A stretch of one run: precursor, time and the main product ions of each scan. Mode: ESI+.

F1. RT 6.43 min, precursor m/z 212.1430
data = [
    (105.0349, 49),
    (149.0586, 100),
    (151.0588, 23),
    (169.1212, 21),
    (170.0998, 20),
    (173.1205, 18),
    (181.0933, 23),
    (186.1491, 20),
    (188.0306, 26),
    (212.1436, 54)
]

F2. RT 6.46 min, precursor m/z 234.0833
data = [
    (77.0764, 71),
    (109.1071, 78),
    (147.0146, 56),
    (176.0704, 75),
    (177.0873, 59),
    (178.1921, 52),
    (199.1342, 81),
    (218.2221, 79),
    (231.0256, 48),
    (234.0853, 100)
]

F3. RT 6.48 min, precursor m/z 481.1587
data = [
    (160.0285, 27),
    (213.9762, 37),
    (219.0803, 37),
    (234.0841, 33),
    (330.0882, 35),
    (337.1074, 100),
    (338.1180, 48),
    (365.1382, 26),
    (422.1936, 29),
    (461.3150, 25)
]

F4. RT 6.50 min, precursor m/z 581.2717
data = [
    (87.0424, 32),
    (144.0743, 40),
    (267.1566, 55),
    (268.1542, 33),
    (269.1414, 34),
    (311.3472, 29),
    (337.1058, 100),
    (338.1007, 30),
    (409.0474, 30),
    (457.1274, 29)
]

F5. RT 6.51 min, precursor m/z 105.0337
data = [
    (76.6563, 4),
    (77.0362, 21),
    (105.0314, 100)
]

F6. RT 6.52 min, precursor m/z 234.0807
data = [
    (97.9915, 33),
    (112.0795, 22),
    (125.0331, 34),
    (138.1218, 22),
    (192.1221, 43),
    (193.1098, 29),
    (199.0889, 28),
    (216.9608, 29),
    (218.7947, 4),
    (234.0792, 100)
]

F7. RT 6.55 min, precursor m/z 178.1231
data = [
    (91.0526, 11),
    (118.0819, 20),
    (119.0516, 22),
    (119.0841, 25),
    (149.0265, 17),
    (151.0890, 22),
    (155.9061, 2),
    (178.1228, 100)
]

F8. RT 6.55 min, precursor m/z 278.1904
data = [
    (125.0976, 82),
    (129.0683, 76),
    (191.0849, 86),
    (192.1222, 100),
    (193.0988, 90),
    (233.1390, 76),
    (239.2611, 100),
    (243.1665, 78),
    (256.9872, 65),
    (258.7108, 99)
]

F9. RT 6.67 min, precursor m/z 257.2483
data = [
    (102.0892, 50),
    (105.0305, 37),
    (108.0879, 51),
    (117.0883, 37),
    (141.0932, 63),
    (163.0724, 100),
    (201.1195, 63),
    (214.9573, 48),
    (216.1188, 43),
    (239.1262, 50)
]

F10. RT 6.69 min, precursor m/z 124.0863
data = [
    (105.9327, 16),
    (106.0740, 14),
    (124.0863, 100)
]

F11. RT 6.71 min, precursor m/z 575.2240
data = [
    (81.0763, 15),
    (141.0812, 20),
    (258.8803, 15),
    (261.1130, 37),
    (262.1175, 15),
    (292.1370, 18),
    (337.1057, 63),
    (338.1057, 14),
    (365.1332, 100),
    (367.1453, 15)
]

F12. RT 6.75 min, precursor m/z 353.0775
data = [
    (151.1133, 91),
    (156.0698, 88),
    (211.1414, 72),
    (222.0528, 74),
    (311.1994, 87),
    (334.0795, 77),
    (335.1522, 77),
    (337.2771, 77),
    (351.2168, 100),
    (353.0766, 97)
]

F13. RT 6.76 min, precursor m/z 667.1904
data = [
    (246.0826, 20),
    (273.1967, 22),
    (325.1927, 41),
    (326.1969, 34),
    (337.1103, 50),
    (338.1040, 33),
    (353.0787, 100),
    (354.0831, 20),
    (355.2816, 20),
    (365.1325, 43)
]

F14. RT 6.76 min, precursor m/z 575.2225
data = [
    (84.0747, 46),
    (114.9747, 53),
    (233.0811, 65),
    (261.1105, 60),
    (337.1050, 87),
    (338.1159, 40),
    (343.9135, 46),
    (365.1355, 100),
    (366.1388, 65),
    (367.1464, 44)
]

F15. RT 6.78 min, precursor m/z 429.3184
data = [
    (97.0944, 26),
    (132.1123, 23),
    (139.1143, 21),
    (160.9879, 20),
    (197.0161, 21),
    (219.1155, 24),
    (311.1612, 21),
    (311.2990, 38),
    (413.2795, 28),
    (429.3167, 100)
]

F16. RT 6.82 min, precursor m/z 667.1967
data = [
    (190.9311, 27),
    (211.0290, 28),
    (325.2069, 31),
    (337.1013, 39),
    (338.1027, 28),
    (352.2209, 29),
    (353.0768, 100),
    (354.0774, 91),
    (365.1375, 70),
    (450.7996, 29)
]

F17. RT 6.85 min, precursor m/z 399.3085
data = [
    (105.0385, 18),
    (179.0793, 21),
    (205.1936, 19),
    (233.0814, 16),
    (264.8701, 23),
    (267.0648, 17),
    (268.1737, 17),
    (287.0226, 22),
    (384.0334, 18),
    (399.3119, 100)
]

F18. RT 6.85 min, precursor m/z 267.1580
data = [
    (95.0486, 37),
    (141.1545, 32),
    (173.1493, 36),
    (185.1227, 30),
    (187.1160, 37),
    (203.1457, 44),
    (207.1859, 28),
    (215.0999, 34),
    (233.1209, 34),
    (267.1571, 100)
]

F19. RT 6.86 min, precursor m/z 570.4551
data = [
    (87.0405, 43),
    (207.1430, 39),
    (309.2008, 42),
    (338.1158, 38),
    (365.1381, 48),
    (366.0189, 38),
    (377.0960, 42),
    (399.0384, 38),
    (476.2878, 39),
    (570.4625, 100)
]

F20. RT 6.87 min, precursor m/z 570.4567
data = [
    (255.1265, 45),
    (308.1181, 46),
    (328.8252, 49),
    (337.1019, 100),
    (352.9339, 48),
    (425.3360, 46),
    (434.1958, 43),
    (507.0050, 44),
    (552.4156, 52),
    (570.4558, 61)
]

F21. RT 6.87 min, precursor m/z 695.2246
data = [
    (158.9865, 50),
    (191.0685, 43),
    (233.0723, 47),
    (251.0597, 62),
    (337.1028, 100),
    (365.1349, 81),
    (379.1446, 45),
    (381.1097, 99),
    (507.3497, 46),
    (657.3297, 48)
]

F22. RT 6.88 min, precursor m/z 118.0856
data = [
    (78.6004, 16),
    (85.6938, 8),
    (118.0862, 100)
]

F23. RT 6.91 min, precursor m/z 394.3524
data = [
    (80.9511, 35),
    (151.0940, 43),
    (195.1250, 83),
    (280.0973, 36),
    (337.1047, 100),
    (338.1102, 47),
    (352.9640, 40),
    (377.3303, 88),
    (378.3170, 35),
    (392.1907, 54)
]

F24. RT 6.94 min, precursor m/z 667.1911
data = [
    (199.0554, 38),
    (323.1724, 37),
    (331.2193, 39),
    (337.1089, 51),
    (353.0757, 100),
    (354.0807, 50),
    (360.9896, 38),
    (425.3195, 35),
    (665.4681, 64),
    (665.5758, 34)
]

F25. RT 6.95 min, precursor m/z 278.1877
data = [
    (91.0564, 31),
    (129.0684, 26),
    (191.0822, 22),
    (192.0920, 27),
    (218.1044, 22),
    (221.0086, 23),
    (224.1343, 24),
    (233.1316, 23),
    (262.1917, 27),
    (278.1855, 100)
]

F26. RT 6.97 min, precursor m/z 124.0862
data = [
    (100.0349, 12),
    (120.0515, 10),
    (124.0864, 100)
]

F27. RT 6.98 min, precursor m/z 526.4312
data = [
    (125.0621, 52),
    (133.0838, 57),
    (161.8138, 55),
    (176.0729, 54),
    (177.1124, 43),
    (183.2128, 43),
    (279.1698, 51),
    (327.2026, 71),
    (337.1075, 100),
    (526.4358, 62)
]

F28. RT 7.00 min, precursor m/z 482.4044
data = [
    (101.0615, 15),
    (140.0727, 17),
    (171.0659, 12),
    (172.0944, 16),
    (275.0833, 12),
    (283.1805, 73),
    (329.0996, 14),
    (337.1071, 100),
    (338.1094, 13),
    (465.3828, 29)
]

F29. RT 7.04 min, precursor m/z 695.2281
data = [
    (153.0504, 18),
    (263.0297, 19),
    (337.1060, 47),
    (353.0615, 32),
    (353.0876, 28),
    (361.1678, 21),
    (377.2935, 24),
    (381.1153, 100),
    (381.1529, 19),
    (382.1098, 25)
]

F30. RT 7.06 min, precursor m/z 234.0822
data = [
    (103.0759, 100),
    (175.0328, 67),
    (177.0531, 95),
    (192.1171, 76),
    (192.1557, 97),
    (213.0092, 67),
    (217.9669, 67)
]

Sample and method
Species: Homo sapiens
MS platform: maXis
Preparation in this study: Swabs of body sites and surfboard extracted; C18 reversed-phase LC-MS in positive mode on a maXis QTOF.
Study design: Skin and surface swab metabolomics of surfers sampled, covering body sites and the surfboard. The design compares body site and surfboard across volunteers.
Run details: method: C18 reversed phase, positive mode, maXis; material: skin swab: Ear
Project: Surferbiome Ireland
Keywords: surfer, american gut
